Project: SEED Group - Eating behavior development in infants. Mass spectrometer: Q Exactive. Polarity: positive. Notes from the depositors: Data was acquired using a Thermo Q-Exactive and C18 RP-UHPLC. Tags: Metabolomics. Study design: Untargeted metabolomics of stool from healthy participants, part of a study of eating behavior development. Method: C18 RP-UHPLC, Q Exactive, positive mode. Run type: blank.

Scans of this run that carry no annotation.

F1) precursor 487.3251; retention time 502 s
54.020[5] / 67.051[7] / 71.966[6] / 73.029[13] / 89.060[14] / 298.837[7] / 385.017[8] / 411.038[8] / 487.325[100]

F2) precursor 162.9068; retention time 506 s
56.922[38] / 81.034[45] / 121.065[100] / 162.907[71]

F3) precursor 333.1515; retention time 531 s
56.043[2] / 62.982[3] / 76.083[2] / 90.977[3] / 129.988[16] / 227.200[8] / 236.782[3] / 284.204[3] / 305.675[3] / 333.152[100]

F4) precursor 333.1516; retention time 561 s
62.982[18] / 70.961[3] / 90.977[8] / 121.149[4] / 129.988[66] / 140.093[4] / 326.749[4] / 333.151[100]
